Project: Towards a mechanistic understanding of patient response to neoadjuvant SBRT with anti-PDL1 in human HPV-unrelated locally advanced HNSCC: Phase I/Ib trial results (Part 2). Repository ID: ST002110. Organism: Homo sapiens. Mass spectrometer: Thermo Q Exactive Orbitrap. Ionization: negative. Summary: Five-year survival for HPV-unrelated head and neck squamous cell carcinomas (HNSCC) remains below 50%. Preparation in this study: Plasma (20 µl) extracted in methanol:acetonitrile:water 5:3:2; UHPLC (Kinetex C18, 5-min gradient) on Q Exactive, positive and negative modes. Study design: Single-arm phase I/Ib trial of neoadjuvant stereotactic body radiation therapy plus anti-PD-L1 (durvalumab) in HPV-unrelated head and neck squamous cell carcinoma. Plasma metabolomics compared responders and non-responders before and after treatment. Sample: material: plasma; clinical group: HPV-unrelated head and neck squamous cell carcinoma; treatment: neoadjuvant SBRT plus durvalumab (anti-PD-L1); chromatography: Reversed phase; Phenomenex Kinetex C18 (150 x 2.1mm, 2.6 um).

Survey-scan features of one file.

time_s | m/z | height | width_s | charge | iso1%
231 | 437.267 | 1.1e4 | 2 | - | -
231 | 133.013 | 3.7e4 | 12 | - | -
231 | 256.846 | 1.8e4 | 9 | - | -
231 | 66.010 | 1.4e4 | 2 | - | -
232 | 114.935 | 1.9e5 | 7 | - | -
232 | 200.892 | 1.4e5 | 5 | - | -
232 | 378.241 | 1.2e5 | 5 | 1 | 21
232 | 171.019 | 3.1e4 | 24 | - | -
232 | 185.154 | 3.0e4 | 8 | - | -
232 | 590.346 | 2.6e4 | 6 | - | -
232 | 606.341 | 2.6e4 | 5 | - | -
232 | 201.892 | 2.1e4 | 5 | - | -
232 | 380.257 | 1.4e4 | 9 | - | -
232 | 96.983 | 1.3e4 | 14 | - | -
232 | 330.033 | 1.1e4 | 10 | - | -
232 | 237.871 | 8.6e4 | 15 | - | -
232 | 238.870 | 8.1e4 | 17 | - | -
232 | 193.023 | 3.8e4 | 11 | - | -
232 | 147.029 | 3.6e4 | 9 | - | -
232 | 129.018 | 3.5e4 | 16 | - | -
232 | 143.914 | 3.0e4 | 10 | - | -
232 | 262.819 | 1.2e4 | 13 | - | -
232 | 122.071 | 1.2e4 | 22 | - | -
233 | 215.009 | 9.8e4 | 18 | - | -
233 | 178.883 | 1.1e4 | 6 | - | -
233 | 196.894 | 4.9e4 | 10 | - | -
233 | 236.870 | 4.5e4 | 15 | - | -
233 | 173.008 | 4.4e4 | 12 | - | -
233 | 112.987 | 2.2e4 | 8 | - | -
233 | 176.935 | 1.9e4 | 12 | - | -
233 | 310.854 | 1.4e4 | 7 | - | -
233 | 208.934 | 1.1e4 | 11 | - | -
233 | 192.022 | 1.8e5 | 11 | - | -
233 | 240.870 | 1.1e5 | 17 | - | -
233 | 161.099 | 3.9e4 | 12 | - | -
233 | 118.898 | 2.6e4 | 12 | - | -
233 | 171.909 | 2.5e4 | 7 | - | -
233 | 152.885 | 9.2e3 | 5 | - | -
234 | 162.019 | 1.4e4 | 14 | - | -
234 | 345.002 | 1.5e4 | 8 | - | -
234 | 232.978 | 1.2e4 | 25 | - | -
234 | 147.019 | 9.8e3 | 8 | - | -
234 | 98.974 | 9.7e3 | 5 | - | -
235 | 78.957 | 1.5e5 | 14 | - | -
235 | 329.030 | 9.3e4 | 14 | - | -
235 | 111.007 | 9.0e4 | 11 | - | -
235 | 234.872 | 6.8e4 | 21 | - | -
235 | 242.872 | 4.7e4 | 16 | - | -
235 | 239.871 | 4.5e4 | 22 | - | -
235 | 290.945 | 3.3e4 | 8 | - | -
235 | 294.993 | 2.0e4 | 8 | - | -
235 | 161.912 | 1.7e4 | 10 | - | -
235 | 80.010 | 1.7e4 | 11 | - | -
235 | 309.856 | 1.6e4 | 5 | - | -
235 | 202.928 | 1.5e4 | 8 | - | -
235 | 306.857 | 1.5e4 | 8 | - | -
235 | 138.895 | 1.4e4 | 10 | - | -
235 | 264.952 | 1.3e4 | 17 | - | -
235 | 170.046 | 1.1e4 | 14 | - | -
235 | 369.982 | 1.0e4 | 2 | - | -
235 | 174.946 | 3.8e4 | 31 | - | -
235 | 142.977 | 1.2e4 | 9 | - | -
235 | 236.887 | 1.1e4 | 5 | - | -
235 | 199.850 | 8.1e3 | 6 | - | -
235 | 314.857 | 7.9e3 | 4 | - | -
235 | 138.889 | 6.4e4 | 11 | - | -
235 | 184.954 | 4.9e4 | 8 | - | -
235 | 434.724 | 1.2e4 | 20 | - | -
235 | 196.062 | 7.6e3 | 2 | - | -
236 | 292.837 | 2.2e4 | 6 | - | -
236 | 66.010 | 1.5e4 | 14 | - | -
236 | 66.016 | 7.4e4 | 23 | - | -
236 | 217.853 | 7.0e4 | 10 | - | -
236 | 156.959 | 1.9e4 | 9 | - | -
236 | 93.021 | 1.0e4 | 13 | - | -
236 | 170.072 | 1.0e4 | 3 | - | -
236 | 149.060 | 8.4e3 | 8 | - | -
237 | 200.949 | 3.2e4 | 9 | - | -
237 | 273.883 | 1.7e4 | 15 | - | -
237 | 175.071 | 1.5e4 | 15 | - | -
237 | 337.796 | 2.1e4 | 11 | - | -
237 | 234.819 | 1.8e4 | 7 | - | -
237 | 336.795 | 1.2e4 | 9 | - | -
237 | 163.889 | 8.0e3 | 4 | - | -
238 | 632.172 | 1.5e4 | 7 | - | -
238 | 339.796 | 1.4e4 | 10 | - | -
238 | 95.979 | 8.0e4 | 26 | - | -
238 | 272.883 | 7.8e4 | 17 | - | -
238 | 346.993 | 5.6e4 | 23 | - | -
238 | 244.939 | 4.7e4 | 9 | - | -
238 | 214.859 | 3.7e4 | 9 | - | -
238 | 83.031 | 3.6e4 | 28 | - | -
238 | 340.796 | 2.9e4 | 11 | - | -
238 | 207.105 | 2.3e4 | 21 | - | -
238 | 218.852 | 2.2e4 | 9 | - | -
238 | 334.797 | 2.0e4 | 11 | - | -
238 | 365.003 | 1.1e4 | 15 | - | -
238 | 166.890 | 9.4e3 | 3 | - | -
238 | 351.997 | 8.5e3 | 5 | - | -
238 | 149.071 | 8.4e3 | 3 | - | -
238 | 111.044 | 7.6e3 | 4 | - | -
238 | 100.022 | 7.4e3 | 3 | - | -
239 | 96.976 | 3.9e4 | 26 | - | -
239 | 338.795 | 2.9e4 | 10 | - | -
239 | 176.894 | 1.1e4 | 14 | - | -
239 | 137.054 | 8.4e3 | 3 | - | -
239 | 184.985 | 7.9e3 | 6 | - | -
239 | 130.058 | 7.2e3 | 3 | - | -
239 | 342.798 | 1.2e4 | 9 | - | -
239 | 344.997 | 7.5e3 | 3 | - | -
241 | 192.910 | 5.5e4 | 17 | - | -
241 | 207.926 | 3.4e4 | 17 | - | -
241 | 136.897 | 3.0e4 | 3 | - | -
241 | 426.022 | 2.8e4 | 33 | - | -
241 | 505.988 | 2.2e4 | 15 | - | -
241 | 146.054 | 1.5e4 | 16 | - | -
241 | 131.043 | 1.5e4 | 24 | - | -
241 | 124.058 | 1.4e4 | 22 | - | -
241 | 152.082 | 1.3e4 | 24 | - | -
241 | 116.078 | 1.0e4 | 11 | - | -
241 | 162.077 | 1.0e4 | 14 | - | -
241 | 161.034 | 8.0e3 | 8 | - | -
241 | 144.975 | 7.2e3 | 6 | - | -
242 | 291.083 | 1.7e4 | 13 | - | -
242 | 129.044 | 1.3e4 | 23 | - | -
242 | 210.925 | 1.2e4 | 21 | - | -
242 | 108.038 | 9.5e3 | 10 | - | -
242 | 117.002 | 1.5e4 | 25 | - | -
242 | 103.029 | 1.1e4 | 20 | - | -
242 | 110.969 | 8.2e3 | 5 | - | -
243 | 123.066 | 9.0e3 | 14 | - | -
243 | 98.954 | 6.7e3 | 2 | - | -
243 | 131.060 | 1.0e4 | 15 | - | -
244 | 119.043 | 1.3e4 | 21 | - | -
244 | 178.962 | 1.2e4 | 14 | - | -
244 | 182.988 | 3.0e4 | 21 | - | -
244 | 184.874 | 8.8e3 | 10 | - | -
245 | 204.970 | 3.1e4 | 7 | - | -
245 | 181.008 | 2.9e4 | 9 | - | -
245 | 220.913 | 1.6e4 | 10 | - | -
245 | 191.093 | 1.3e4 | 23 | - | -
245 | 222.936 | 1.2e4 | 7 | - | -
245 | 295.004 | 9.4e3 | 8 | - | -
245 | 151.069 | 7.5e3 | 14 | - | -
245 | 351.012 | 6.6e3 | 4 | - | -
245 | 99.005 | 1.5e5 | 20 | - | -
245 | 180.077 | 1.8e4 | 10 | - | -
245 | 228.931 | 1.7e4 | 8 | - | -
245 | 164.977 | 1.4e4 | 10 | - | -
245 | 168.077 | 1.4e4 | 15 | - | -
245 | 208.920 | 1.3e4 | 9 | - | -
245 | 139.061 | 1.2e4 | 16 | - | -
245 | 111.038 | 1.1e4 | 7 | - | -
245 | 200.944 | 7.2e3 | 5 | - | -
246 | 156.920 | 4.1e4 | 24 | - | -
246 | 116.971 | 3.2e4 | 12 | - | -
246 | 232.965 | 2.4e4 | 9 | - | -
246 | 178.972 | 1.6e4 | 19 | - | -
246 | 118.968 | 1.4e4 | 10 | - | -
246 | 128.979 | 9.4e3 | 12 | - | -
246 | 100.984 | 8.5e4 | 19 | - | -
246 | 74.960 | 3.5e4 | 16 | - | -
246 | 138.909 | 2.8e4 | 25 | - | -
246 | 188.938 | 2.2e4 | 7 | - | -
246 | 178.902 | 2.0e4 | 9 | - | -
246 | 118.950 | 1.7e4 | 12 | - | -
246 | 122.974 | 1.2e4 | 25 | - | -
247 | 134.972 | 1.1e5 | 13 | - | -
247 | 176.983 | 8.7e4 | 13 | - | -
247 | 152.977 | 6.4e4 | 8 | - | -
247 | 92.032 | 6.2e4 | 25 | - | -
247 | 166.993 | 5.4e4 | 7 | - | -
247 | 218.949 | 5.2e4 | 7 | - | -
247 | 213.001 | 4.8e4 | 14 | - | -
247 | 162.959 | 4.2e4 | 8 | - | -
247 | 190.954 | 4.1e4 | 7 | - | -
247 | 152.938 | 2.9e4 | 11 | - | -
247 | 184.949 | 2.7e4 | 10 | - | -
247 | 180.925 | 2.1e4 | 8 | - | -
247 | 174.066 | 1.7e4 | 19 | - | -
247 | 156.954 | 1.7e4 | 11 | - | -
247 | 198.965 | 1.6e4 | 9 | - | -
247 | 280.989 | 1.5e4 | 10 | - | -
247 | 76.957 | 1.5e4 | 13 | - | -
247 | 150.961 | 1.4e4 | 10 | - | -
247 | 246.981 | 1.3e4 | 6 | - | -
247 | 228.088 | 1.2e4 | 12 | - | -
247 | 196.062 | 1.1e4 | 3 | - | -
247 | 196.868 | 9.9e3 | 13 | - | -
247 | 368.984 | 9.4e3 | 10 | - | -
247 | 164.963 | 9.4e3 | 11 | - | -
247 | 234.983 | 9.3e3 | 12 | - | -
247 | 159.101 | 9.3e3 | 8 | - | -
247 | 156.964 | 8.4e3 | 8 | - | -
247 | 200.057 | 8.0e3 | 4 | - | -
247 | 126.066 | 7.6e3 | 5 | - | -
247 | 272.958 | 6.7e3 | 3 | - | -
247 | 162.967 | 1.9e5 | 12 | - | -
247 | 131.035 | 8.9e4 | 20 | - | -
247 | 102.955 | 7.1e4 | 10 | - | -
247 | 164.956 | 3.5e4 | 11 | - | -
247 | 206.897 | 2.6e4 | 11 | - | -
247 | 92.926 | 2.5e4 | 18 | - | -
247 | 151.061 | 2.0e4 | 18 | - | -
247 | 94.924 | 1.9e4 | 12 | - | -
247 | 108.044 | 1.8e4 | 27 | - | -
247 | 216.088 | 1.8e4 | 16 | - | -
247 | 136.897 | 1.8e4 | 3 | - | -
247 | 194.988 | 1.7e4 | 10 | - | -
247 | 194.939 | 1.7e4 | 12 | - | -
247 | 369.982 | 1.7e4 | 17 | - | -
247 | 174.886 | 1.6e4 | 20 | - | -
247 | 184.915 | 1.4e4 | 12 | - | -
247 | 149.054 | 1.3e4 | 12 | - | -
247 | 190.887 | 1.2e4 | 24 | - | -
247 | 204.088 | 1.0e4 | 11 | - | -
247 | 199.062 | 1.0e4 | 13 | - | -
247 | 149.071 | 1.0e4 | 13 | - | -
247 | 203.057 | 9.6e3 | 11 | - | -
247 | 214.939 | 9.1e3 | 8 | - | -
247 | 270.942 | 8.3e3 | 3 | - | -
247 | 244.874 | 7.8e3 | 4 | - | -
247 | 144.922 | 3.8e4 | 14 | - | -
247 | 104.952 | 2.6e4 | 10 | - | -
247 | 254.961 | 2.0e4 | 15 | - | -
247 | 154.927 | 1.3e4 | 20 | - | -
247 | 188.057 | 1.2e4 | 11 | - | -
247 | 217.072 | 1.0e4 | 17 | - | -
247 | 141.984 | 9.7e3 | 21 | - | -
247 | 156.997 | 9.7e3 | 12 | - | -
247 | 166.956 | 9.7e3 | 4 | - | -
247 | 142.948 | 9.3e3 | 7 | - | -
247 | 150.001 | 7.2e3 | 6 | - | -
247 | 351.012 | 6.9e3 | 2 | - | -
248 | 163.061 | 9.8e4 | 14 | 1 | 9
248 | 110.043 | 3.6e4 | 20 | - | -
248 | 240.945 | 2.3e4 | 12 | - | -
248 | 143.035 | 1.6e4 | 22 | - | -
248 | 145.097 | 1.2e4 | 14 | - | -
248 | 158.035 | 1.1e4 | 24 | - | -
248 | 181.072 | 1.0e4 | 12 | - | -
248 | 207.088 | 9.5e3 | 14 | - | -
248 | 188.887 | 6.4e3 | 3 | - | -
248 | 148.050 | 1.6e5 | 17 | - | -
248 | 149.046 | 5.2e4 | 14 | - | -
248 | 160.050 | 3.7e4 | 14 | - | -
248 | 187.062 | 3.3e4 | 14 | - | -
248 | 111.055 | 3.1e4 | 22 | - | -
248 | 193.072 | 2.5e4 | 14 | - | -
248 | 128.958 | 2.0e4 | 11 | - | -
248 | 214.073 | 1.5e4 | 13 | - | -
248 | 122.966 | 1.4e4 | 12 | - | -
248 | 153.066 | 1.4e4 | 15 | - | -
248 | 163.966 | 1.1e4 | 8 | - | -
248 | 232.083 | 1.0e4 | 9 | - | -
248 | 171.076 | 9.3e3 | 15 | - | -
248 | 128.070 | 8.5e3 | 3 | - | -
248 | 92.013 | 8.4e3 | 24 | - | -
249 | 135.055 | 4.8e4 | 21 | - | -
249 | 180.972 | 1.8e4 | 10 | - | -
249 | 238.833 | 1.6e4 | 13 | - | -
249 | 176.082 | 1.2e4 | 24 | - | -
249 | 172.051 | 1.1e4 | 9 | - | -
249 | 218.963 | 9.7e3 | 31 | - | -
249 | 175.071 | 9.1e3 | 16 | - | -
249 | 155.946 | 8.1e3 | 34 | - | -
250 | 163.050 | 8.7e3 | 16 | - | -
250 | 190.061 | 1.2e4 | 20 | - | -
250 | 142.061 | 8.8e3 | 16 | - | -
250 | 154.935 | 1.0e4 | 11 | - | -
250 | 114.988 | 8.4e3 | 9 | - | -
250 | 189.041 | 8.4e3 | 10 | - | -
250 | 338.988 | 7.2e3 | 25 | - | -
250 | 116.042 | 6.7e3 | 6 | - | -
250 | 208.072 | 6.5e3 | 4 | - | -
251 | 111.038 | 6.3e3 | 5 | - | -
252 | 140.985 | 1.8e5 | 27 | - | -
252 | 94.028 | 4.7e4 | 27 | - | -
252 | 166.061 | 4.1e4 | 17 | - | -
252 | 179.056 | 2.7e4 | 16 | - | -
252 | 231.937 | 2.5e4 | 14 | - | -
252 | 191.056 | 1.9e4 | 15 | - | -
252 | 85.039 | 1.8e4 | 13 | - | -
252 | 176.046 | 1.5e4 | 18 | - | -
252 | 157.011 | 1.2e4 | 10 | - | -
252 | 165.066 | 7.3e3 | 10 | - | -
252 | 136.897 | 1.3e4 | 4 | - | -
252 | 90.018 | 1.1e4 | 4 | - | -
252 | 176.057 | 1.0e4 | 13 | - | -
252 | 119.034 | 9.3e3 | 15 | - | -
252 | 130.058 | 8.3e3 | 11 | - | -
252 | 174.933 | 7.9e3 | 3 | - | -
252 | 156.943 | 7.6e3 | 9 | - | -
254 | 155.035 | 4.6e3 | 7 | - | -
255 | 125.023 | 6.5e3 | 6 | - | -
256 | 115.002 | 9.7e3 | 5 | - | -
256 | 131.045 | 8.2e3 | 7 | - | -
256 | 208.934 | 5.4e3 | 3 | - | -
256 | 254.864 | 5.4e3 | 5 | - | -
256 | 134.046 | 5.3e3 | 4 | - | -
256 | 173.117 | 7.7e3 | 4 | - | -
256 | 172.997 | 6.9e3 | 4 | - | -
256 | 172.051 | 6.0e3 | 6 | - | -
256 | 184.985 | 4.9e3 | 6 | - | -
257 | 203.904 | 4.7e3 | 7 | - | -
257 | 117.019 | 7.8e3 | 8 | - | -
257 | 129.017 | 1.0e4 | 9 | - | -
258 | 188.887 | 5.0e3 | 5 | - | -
258 | 239.077 | 4.7e3 | 3 | - | -
259 | 145.014 | 7.4e3 | 4 | - | -
259 | 109.022 | 4.5e3 | 6 | - | -
259 | 79.016 | 5.7e3 | 8 | - | -
259 | 121.014 | 5.3e3 | 3 | - | -
259 | 106.003 | 5.2e3 | 3 | - | -
260 | 340.796 | 4.5e3 | 8 | - | -
260 | 159.939 | 5.2e3 | 4 | - | -
261 | 131.045 | 9.7e3 | 3 | - | -
261 | 96.976 | 2.2e4 | 2 | - | -
261 | 66.010 | 6.3e3 | 5 | - | -
261 | 181.072 | 5.8e3 | 2 | - | -
261 | 171.076 | 5.5e3 | 5 | - | -
261 | 138.055 | 5.4e3 | 7 | - | -
262 | 212.849 | 6.9e3 | 15 | - | -
262 | 184.915 | 5.9e3 | 4 | - | -
262 | 154.086 | 4.8e3 | 5 | - | -
262 | 180.972 | 6.6e3 | 17 | - | -
262 | 116.042 | 5.9e3 | 9 | - | -
263 | 174.860 | 6.4e3 | 8 | - | -
263 | 239.077 | 5.6e3 | 6 | - | -
263 | 391.020 | 5.2e3 | 10 | - | -
263 | 131.035 | 2.0e4 | 4 | - | -
263 | 133.013 | 6.6e3 | 18 | - | -
263 | 156.943 | 5.7e3 | 4 | - | -
263 | 169.122 | 5.7e3 | 4 | - | -
263 | 112.026 | 5.5e3 | 6 | - | -
263 | 150.001 | 5.2e3 | 14 | - | -
263 | 194.988 | 5.1e3 | 4 | - | -
263 | 365.003 | 5.1e3 | 4 | - | -
264 | 131.045 | 7.4e3 | 4 | - | -
264 | 93.020 | 5.6e3 | 12 | - | -
264 | 148.014 | 6.0e3 | 29 | - | -
264 | 162.055 | 4.6e3 | 3 | - | -
265 | 201.077 | 5.4e3 | 29 | - | -
265 | 170.081 | 5.3e3 | 5 | - | -
265 | 83.012 | 6.3e3 | 12 | - | -
265 | 139.039 | 6.2e3 | 40 | - | -
265 | 190.061 | 5.0e3 | 9 | - | -
266 | 186.077 | 5.9e3 | 3 | - | -
266 | 143.035 | 7.9e3 | 30 | - | -
267 | 155.035 | 6.1e3 | 4 | - | -
267 | 153.041 | 5.4e3 | 4 | - | -
267 | 108.008 | 4.7e3 | 4 | - | -
267 | 144.044 | 6.8e3 | 39 | - | -
267 | 121.059 | 5.9e3 | 9 | - | -
267 | 214.949 | 5.3e3 | 10 | - | -
267 | 184.985 | 4.9e3 | 7 | - | -
267 | 181.072 | 4.7e3 | 6 | - | -
268 | 174.889 | 2.6e4 | 13 | - | -
268 | 131.045 | 1.2e4 | 9 | - | -
268 | 159.040 | 8.0e3 | 27 | - | -
268 | 180.077 | 7.8e3 | 35 | - | -
268 | 152.034 | 6.6e3 | 17 | - | -
268 | 202.902 | 5.9e3 | 12 | - | -
268 | 130.956 | 5.3e3 | 11 | - | -
268 | 142.995 | 5.2e3 | 3 | - | -
268 | 163.050 | 5.0e3 | 11 | - | -
268 | 188.905 | 7.1e3 | 9 | - | -
268 | 210.848 | 4.6e3 | 2 | - | -
269 | 133.014 | 6.3e3 | 7 | - | -
269 | 125.023 | 6.0e3 | 10 | - | -
269 | 92.013 | 5.2e3 | 26 | - | -
269 | 157.024 | 4.7e3 | 6 | - | -
269 | 111.038 | 7.5e3 | 19 | - | -
269 | 154.013 | 6.3e3 | 5 | - | -
269 | 169.122 | 6.0e3 | 3 | - | -
269 | 124.058 | 5.6e3 | 24 | - | -
269 | 125.928 | 5.3e3 | 23 | - | -
269 | 153.054 | 5.1e3 | 8 | - | -
270 | 136.897 | 1.1e4 | 14 | - | -
270 | 227.830 | 5.9e3 | 14 | - | -
270 | 118.028 | 4.5e3 | 13 | - | -
270 | 178.858 | 6.6e3 | 16 | - | -
271 | 134.023 | 4.5e3 | 6 | - | -
272 | 100.014 | 6.6e3 | 27 | - | -
272 | 110.969 | 5.3e3 | 9 | - | -
272 | 109.022 | 5.0e3 | 3 | - | -
272 | 106.016 | 4.7e3 | 5 | - | -
272 | 96.031 | 4.5e3 | 6 | - | -
272 | 119.034 | 6.1e3 | 7 | - | -
272 | 148.039 | 4.8e3 | 6 | - | -
272 | 68.995 | 4.7e3 | 5 | - | -
272 | 195.051 | 4.1e3 | 4 | - | -
272 | 176.858 | 3.5e3 | 3 | - | -
273 | 106.003 | 6.9e3 | 33 | - | -
273 | 165.030 | 5.4e3 | 4 | - | -
273 | 72.992 | 8.2e4 | 38 | - | -
273 | 131.035 | 1.8e4 | 13 | - | -
273 | 129.018 | 1.0e4 | 6 | - | -
273 | 130.058 | 6.2e3 | 3 | - | -
273 | 79.016 | 6.0e3 | 17 | - | -
